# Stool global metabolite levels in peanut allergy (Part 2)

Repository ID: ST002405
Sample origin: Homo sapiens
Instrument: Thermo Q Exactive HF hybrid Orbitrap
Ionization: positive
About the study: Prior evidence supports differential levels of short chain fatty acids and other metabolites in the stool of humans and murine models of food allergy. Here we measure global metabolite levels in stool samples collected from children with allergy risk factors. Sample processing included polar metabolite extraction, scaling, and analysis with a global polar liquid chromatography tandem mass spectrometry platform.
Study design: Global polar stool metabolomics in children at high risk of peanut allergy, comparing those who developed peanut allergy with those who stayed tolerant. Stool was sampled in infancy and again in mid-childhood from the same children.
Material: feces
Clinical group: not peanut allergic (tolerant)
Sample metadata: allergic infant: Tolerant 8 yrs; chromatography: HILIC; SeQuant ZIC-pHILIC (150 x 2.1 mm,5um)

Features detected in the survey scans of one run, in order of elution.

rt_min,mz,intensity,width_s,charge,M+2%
10.59,364.169,1.4e5,13,-,-
10.61,220.129,2.0e5,11,-,-
10.61,156.042,2.0e5,8,-,-
10.61,346.199,1.7e5,15,-,-
10.61,306.116,1.7e5,26,-,-
10.61,428.174,1.4e5,11,-,-
10.61,298.186,1.2e5,15,-,-
10.63,239.139,6.5e5,12,1,-
10.63,178.071,6.1e5,18,-,-
10.63,213.099,5.8e5,29,-,-
10.63,260.162,3.5e5,16,1,-
10.63,216.099,2.5e5,5,-,-
10.63,121.570,2.3e5,16,-,-
10.63,187.072,2.1e5,12,-,-
10.63,306.120,2.0e5,15,-,-
10.63,224.053,1.8e5,26,-,-
10.63,218.624,1.5e5,17,-,-
10.63,189.076,1.3e5,19,-,-
10.63,192.124,1.2e5,7,-,-
10.63,204.143,1.2e5,24,-,-
10.63,114.067,1.1e5,23,-,-
10.66,259.128,4.8e5,18,-,-
10.66,139.018,3.9e5,43,-,-
10.66,202.071,1.5e5,9,-,-
10.66,188.092,1.3e5,17,-,-
10.66,128.071,1.3e5,29,-,-
10.66,241.090,1.2e5,17,-,-
10.68,173.093,5.6e5,15,-,-
10.68,188.067,3.4e5,17,-,-
10.68,184.072,1.8e5,14,-,-
10.68,191.103,1.7e5,14,-,-
10.68,346.149,1.5e5,19,-,-
10.68,270.180,1.1e5,17,-,-
10.70,259.130,6.1e5,17,-,-
10.70,254.078,4.6e5,13,-,-
10.70,104.091,3.1e5,15,-,-
10.70,170.093,2.5e5,17,-,-
10.70,220.118,2.5e5,20,-,-
10.70,211.606,2.0e5,13,-,-
10.70,346.152,1.6e5,15,-,-
10.70,224.175,1.5e5,26,-,-
10.70,133.061,1.5e5,13,-,-
10.70,270.099,1.2e5,11,-,-
10.70,209.619,1.2e5,18,-,-
10.72,275.190,1.6e5,17,-,-
10.75,141.066,4.1e5,10,-,-
10.75,227.101,1.8e5,18,-,-
10.75,104.052,1.7e5,10,-,-
10.75,150.059,1.4e5,17,-,-
10.75,218.625,1.3e5,10,-,-
10.77,228.098,3.8e5,14,-,-
10.77,247.129,3.6e5,14,-,-
10.77,195.113,3.2e5,12,-,-
10.77,254.076,2.7e5,17,-,-
10.77,195.077,1.6e5,17,-,-
10.77,163.133,1.6e5,42,-,-
10.77,232.119,1.3e5,27,-,-
10.77,223.101,1.2e5,20,-,-
10.77,238.130,1.2e5,18,-,-
10.79,272.124,6.2e5,7,-,-
10.79,252.107,2.3e5,24,-,-
10.79,277.140,2.3e5,26,-,-
10.79,254.124,1.6e5,36,-,-
10.79,227.099,1.5e5,17,-,-
10.79,123.041,1.3e5,27,-,-
10.79,208.081,1.2e5,17,-,-
10.79,282.157,1.2e5,13,-,-
10.79,202.107,1.2e5,33,-,-
10.79,305.086,1.2e5,40,-,-
10.82,365.107,6.3e5,39,-,-
10.82,236.113,6.3e5,20,1,-
10.82,145.098,2.5e5,16,-,-
10.82,252.109,2.2e5,43,-,-
10.82,150.059,2.0e5,14,-,-
10.82,214.119,2.0e5,9,-,-
10.82,146.981,1.9e5,28,-,-
10.82,234.078,1.6e5,43,-,-
10.82,277.101,1.4e5,18,-,-
10.82,233.114,1.4e5,29,-,-
10.82,232.117,1.3e5,17,-,-
10.82,208.082,1.2e5,15,-,-
10.85,144.983,5.7e5,22,-,-
10.85,141.066,5.0e5,12,-,-
10.85,103.124,3.7e5,25,-,-
10.85,247.184,3.2e5,14,-,-
10.85,277.138,2.7e5,15,-,-
10.85,175.072,2.1e5,17,-,-
10.85,183.044,1.4e5,16,-,-
10.85,286.141,1.3e5,21,-,-
10.86,272.125,3.0e5,9,-,-
10.86,148.061,2.6e5,13,-,-
10.86,278.125,2.2e5,39,-,-
10.86,214.118,2.1e5,17,-,-
10.86,163.133,1.8e5,27,-,-
10.86,293.172,1.8e5,32,-,-
10.86,238.072,1.5e5,17,-,-
10.86,242.610,1.4e5,20,-,-
10.86,254.122,1.3e5,32,-,-
10.86,286.138,1.2e5,20,-,-
10.86,327.131,1.2e5,13,-,-
10.86,300.130,1.2e5,58,-,-
10.90,139.018,2.4e5,14,-,-
10.90,209.092,2.3e5,4,-,-
10.90,260.078,2.3e5,16,-,-
10.90,260.075,2.1e5,14,-,-
10.90,184.061,2.1e5,14,-,-
10.90,232.081,1.9e5,10,-,-
10.90,293.169,1.8e5,43,-,-
10.90,303.201,1.3e5,16,-,-
10.90,275.075,1.3e5,23,-,-
10.92,107.066,2.2e5,13,-,-
10.92,232.082,1.9e5,22,-,-
10.92,308.132,1.7e5,31,-,-
10.92,303.204,1.3e5,20,-,-
10.94,223.107,1.4e5,13,-,-
10.96,256.082,6.6e5,17,1,-
10.96,118.080,6.0e5,12,-,-
10.96,288.106,4.9e5,20,1,-
10.96,219.134,3.1e5,10,-,-
10.96,209.092,2.6e5,7,-,-
10.96,171.150,1.9e5,33,-,-
10.96,308.135,1.8e5,24,-,-
10.96,238.070,1.6e5,18,-,-
10.96,245.114,1.5e5,24,-,-
10.96,130.087,1.5e5,31,-,-
10.96,161.585,1.4e5,16,-,-
10.96,192.066,1.4e5,18,-,-
10.96,277.104,1.3e5,17,-,-
10.96,242.612,1.2e5,11,-,-
10.99,178.059,7.3e5,14,-,-
10.99,190.119,5.3e5,14,-,-
10.99,157.074,3.6e5,15,-,-
10.99,186.077,2.3e5,24,-,-
10.99,138.600,1.6e5,11,-,-
10.99,124.040,1.4e5,17,-,-
10.99,240.133,1.2e5,18,-,-
10.99,122.070,1.1e5,14,-,-
11.01,256.080,5.4e5,18,1,-
11.01,246.109,5.0e5,8,-,-
11.01,231.097,2.3e5,22,-,-
11.01,223.108,2.1e5,17,-,-
11.01,205.089,1.6e5,18,-,-
11.01,144.066,1.3e5,18,-,-
11.01,170.093,1.2e5,15,-,-
11.03,276.192,5.3e5,14,-,-
11.03,156.113,2.4e5,20,-,-
11.03,156.042,2.3e5,19,2,-
11.03,219.135,2.0e5,8,-,-
11.03,113.108,1.5e5,22,-,-
11.03,229.083,1.4e5,15,-,-
11.03,214.119,1.3e5,6,-,-
11.03,271.130,1.2e5,25,-,-
11.03,282.117,1.1e5,20,-,-
11.06,192.087,5.7e5,18,-,-
11.06,288.109,5.5e5,18,-,-
11.06,164.085,4.6e5,15,-,-
11.06,174.051,3.1e5,14,-,-
11.06,285.145,2.7e5,17,-,-
11.06,259.112,2.6e5,12,-,-
11.06,198.077,2.5e5,12,-,-
11.06,198.076,2.4e5,7,-,-
11.06,204.097,2.2e5,15,-,-
11.06,213.060,2.2e5,15,-,-
11.06,209.093,2.1e5,6,-,-
11.06,232.082,1.4e5,17,-,-
11.07,276.190,5.2e5,18,-,-
11.07,131.045,3.0e5,14,-,-
11.07,285.143,2.8e5,15,-,-
11.07,217.081,1.4e5,5,-,-
11.07,240.135,1.2e5,18,-,-
11.07,271.127,1.2e5,22,-,-
11.07,280.090,1.1e5,15,-,-
11.10,186.077,2.8e5,10,-,-
11.10,139.018,2.7e5,9,-,-
11.10,213.059,2.2e5,13,-,-
11.10,231.098,2.2e5,29,-,-
11.10,204.098,1.7e5,22,-,-
11.10,231.144,1.5e5,22,-,-
11.10,276.204,1.3e5,31,-,-
11.12,159.077,2.6e5,16,-,-
11.12,351.230,1.3e5,13,-,-
11.12,347.158,1.1e5,25,-,-
11.14,144.983,2.3e5,8,-,-
11.14,102.092,1.2e5,8,-,-
11.14,262.102,1.2e5,29,-,-
11.14,192.123,1.2e5,23,-,-
11.14,351.226,1.1e5,16,-,-
11.14,235.080,1.1e5,14,-,-
11.17,175.108,2.4e5,15,-,-
11.17,205.083,1.6e5,25,-,-
11.17,414.158,1.5e5,14,-,-
11.17,230.115,1.3e5,23,-,-
11.17,293.086,1.3e5,22,-,-
11.19,91.053,2.6e5,14,-,-
11.19,432.169,1.4e5,15,-,-
11.19,262.104,1.4e5,17,-,-
11.21,131.082,3.0e5,17,-,-
11.21,274.104,1.8e5,15,-,-
11.21,347.154,1.4e5,20,-,-
11.21,218.132,1.2e5,20,-,-
11.21,253.156,1.1e5,20,-,-
11.24,264.053,7.0e5,16,1,-
11.24,90.071,5.4e5,11,-,-
11.24,251.112,3.4e5,11,-,-
11.24,140.035,2.6e5,19,-,-
11.24,218.113,1.8e5,13,-,-
11.24,276.145,1.8e5,13,-,-
11.24,102.092,1.7e5,15,-,-
11.24,189.088,1.6e5,28,-,-
11.24,234.078,1.6e5,15,-,-
11.24,274.102,1.5e5,14,-,-
11.24,335.093,1.3e5,23,-,-
11.24,192.124,1.2e5,9,-,-
11.24,90.041,1.2e5,4,-,-
11.24,317.195,1.2e5,17,-,-
11.26,134.082,5.6e5,12,-,-
11.26,90.071,5.1e5,4,-,-
11.26,86.097,3.8e5,45,-,-
11.26,251.110,3.7e5,13,-,-
11.26,103.124,2.9e5,25,-,-
11.26,190.108,1.6e5,17,-,-
11.28,90.040,5.3e5,17,-,-
11.28,117.066,2.8e5,12,-,-
11.28,293.082,1.2e5,21,-,-
11.30,389.168,3.9e5,24,-,-
11.30,240.141,1.9e5,13,-,-
11.30,218.114,1.6e5,21,-,-
11.30,224.056,1.5e5,10,-,-
11.30,192.087,1.4e5,20,-,-
11.30,317.191,1.4e5,20,-,-
11.32,215.070,4.3e5,10,-,-
11.32,88.040,1.7e5,11,-,-
11.32,241.081,1.7e5,16,-,-
11.32,141.066,1.5e5,28,-,-
11.32,269.148,1.2e5,24,-,-
11.35,135.102,4.8e5,7,-,-
11.35,389.165,4.5e5,28,1,-
11.35,148.043,4.1e5,15,-,-
11.35,139.018,3.0e5,23,-,-
11.35,279.117,2.6e5,12,-,-
11.35,279.120,2.4e5,14,-,-
11.35,218.149,1.6e5,12,-,-
11.35,100.076,1.3e5,32,-,-
11.35,178.108,1.2e5,10,-,-
11.35,127.020,1.2e5,16,-,-
11.35,194.103,1.1e5,17,-,-
11.38,291.154,7.0e5,14,1,-
11.38,125.996,2.7e5,17,-,-
11.38,290.136,2.5e5,29,-,-
11.38,290.133,2.3e5,27,-,-
11.38,149.064,1.8e5,17,-,-
11.38,218.151,1.5e5,13,-,-
11.38,190.023,1.5e5,16,-,-
11.38,343.122,1.3e5,20,-,-
11.38,273.146,1.3e5,17,-,-
11.40,269.114,6.6e5,14,-,-
11.40,220.082,4.6e5,13,1,-
11.40,266.122,4.6e5,29,1,-
11.40,302.133,3.7e5,22,1,-
11.40,180.087,3.1e5,18,-,-
11.40,213.098,2.7e5,29,-,-
11.40,152.129,1.9e5,46,-,-
11.40,204.087,1.8e5,13,-,-
11.40,315.157,1.6e5,16,-,-
11.40,273.143,1.5e5,14,-,-
11.40,315.153,1.3e5,16,-,-
11.40,203.102,1.3e5,13,-,-
11.43,302.136,4.6e5,17,1,-
11.43,266.124,4.4e5,32,1,-
11.43,147.109,3.5e5,7,-,-
11.43,203.114,3.2e5,18,-,-
11.43,147.045,2.9e5,18,-,-
11.43,110.028,2.7e5,13,-,-
11.43,245.207,2.5e5,28,-,-
11.43,127.022,1.9e5,10,-,-
11.43,169.098,1.8e5,17,-,-
11.43,241.083,1.8e5,13,-,-
11.43,274.141,1.4e5,27,-,-
11.43,150.077,1.3e5,18,-,-
11.43,144.066,1.2e5,16,-,-
11.43,88.076,1.2e5,59,-,-
11.43,203.103,1.1e5,16,-,-
11.45,131.054,5.2e5,21,-,-
11.45,130.086,3.2e5,19,-,-
11.45,154.050,1.9e5,15,-,-
11.45,84.081,1.9e5,6,-,-
11.45,274.138,1.7e5,13,-,-
11.45,255.096,1.6e5,13,-,-
11.45,343.126,1.3e5,24,-,-
11.45,255.099,1.3e5,14,-,-
11.47,213.099,2.9e5,32,-,-
11.47,289.185,2.2e5,28,-,-
11.47,101.071,2.2e5,14,-,-
11.47,166.087,2.1e5,11,-,-
11.47,103.124,1.8e5,14,-,-
11.47,214.070,1.3e5,12,-,-
11.47,72.082,1.2e5,69,-,-
11.49,171.077,5.4e5,17,-,-
11.49,203.113,2.1e5,12,-,-
11.49,140.034,1.9e5,19,-,-
11.52,317.144,5.7e5,21,1,-
11.52,196.082,4.3e5,17,-,-
11.52,144.983,4.0e5,26,-,-
11.52,169.059,3.6e5,17,-,-
11.52,196.081,2.9e5,11,-,-
11.52,163.133,1.5e5,18,-,-
11.52,132.066,1.5e5,8,-,-
11.52,129.103,1.4e5,14,-,-
11.54,227.074,4.5e5,14,1,-
11.54,84.081,3.6e5,13,-,-
11.54,148.074,3.2e5,11,-,-
11.54,252.109,2.5e5,19,-,-
11.54,214.090,1.8e5,15,-,-
11.54,96.045,1.4e5,16,-,-
11.54,214.072,1.3e5,21,-,-
11.54,282.157,1.1e5,11,-,-
11.56,317.147,5.3e5,19,1,-
11.56,160.108,4.6e5,14,-,-
11.56,130.087,4.2e5,11,-,-
11.56,224.113,3.6e5,12,-,-
11.56,198.098,3.3e5,12,-,-
11.56,171.150,2.2e5,25,-,-
11.56,253.119,1.3e5,15,-,-
11.56,150.081,1.2e5,5,-,-
11.56,172.108,1.1e5,12,-,-
11.56,298.149,1.1e5,19,-,-
11.56,130.023,1.1e5,18,-,-
11.58,184.108,7.3e5,14,-,-
11.58,229.130,4.7e5,5,-,-
11.58,139.018,3.7e5,25,-,-
11.58,90.092,2.4e5,12,-,-
11.58,169.098,2.0e5,22,-,-
11.58,141.582,1.9e5,8,-,-
11.58,203.053,1.7e5,11,-,-
11.58,258.110,1.5e5,12,-,-
11.58,306.116,1.4e5,23,-,-
11.58,274.104,1.1e5,9,-,-
11.61,248.060,4.7e5,16,-,-
11.61,234.107,2.9e5,15,-,-
11.61,252.106,2.4e5,25,-,-
11.61,166.087,2.3e5,9,-,-
11.61,289.188,2.2e5,23,-,-
11.61,323.143,1.6e5,18,-,-
11.61,123.041,1.5e5,18,-,-
11.61,163.133,1.5e5,18,-,-
11.61,257.112,1.2e5,8,-,-
11.61,319.199,1.2e5,13,-,-
11.63,248.058,4.9e5,15,-,-
11.63,348.127,3.0e5,13,1,-
11.63,225.184,3.0e5,7,-,-
11.63,90.071,2.8e5,4,-,-
11.63,234.109,2.6e5,16,-,-
11.63,152.128,2.6e5,16,-,-
11.63,173.093,2.1e5,12,-,-
11.63,333.141,1.6e5,16,-,-
11.63,429.105,1.3e5,16,-,-
11.65,171.150,2.2e5,15,-,-
11.65,303.117,1.2e5,12,-,-
11.67,148.027,6.2e5,6,-,-
11.67,291.120,3.3e5,14,-,-
11.67,148.092,2.7e5,12,-,-
11.67,348.130,2.3e5,16,-,-
11.67,233.125,2.1e5,16,-,-
11.67,204.099,1.9e5,18,-,-
11.67,170.042,1.2e5,14,-,-
11.67,212.177,1.2e5,7,-,-
11.69,90.071,6.6e5,9,-,-
11.69,90.040,5.9e5,6,-,-
11.69,120.066,3.1e5,17,-,-
11.69,169.134,2.3e5,30,-,-
11.69,176.092,1.8e5,10,-,-
11.69,156.066,1.5e5,14,-,-
11.69,354.283,1.4e5,23,-,-
11.69,148.126,1.3e5,14,-,-
11.69,410.165,1.2e5,7,-,-
11.72,113.000,3.3e5,12,-,-
11.72,149.058,3.0e5,12,-,-
11.72,117.066,2.4e5,10,-,-
11.72,233.123,1.9e5,12,-,-
11.72,147.633,1.8e5,12,-,-
11.72,148.490,1.7e5,15,-,-
11.72,203.139,1.6e5,10,-,-
11.72,236.183,1.5e5,29,-,-
11.72,224.056,1.4e5,11,-,-
11.72,158.082,1.3e5,8,-,-
11.72,176.092,1.3e5,11,-,-
11.72,509.149,1.2e5,7,-,-
11.74,170.590,6.3e5,15,2,-
11.74,264.120,4.3e5,17,-,-
11.74,264.118,4.3e5,15,-,-
11.74,291.117,3.3e5,12,1,-
11.74,170.043,1.8e5,8,-,-
11.74,140.035,1.3e5,19,-,-
11.74,504.190,1.3e5,47,-,-
11.77,160.133,5.1e5,4,-,-
11.77,176.103,4.7e5,12,-,-
11.77,91.053,3.4e5,17,-,-
11.77,435.190,3.1e5,25,-,-
11.77,246.182,1.3e5,11,-,-
11.77,343.141,1.3e5,25,-,-
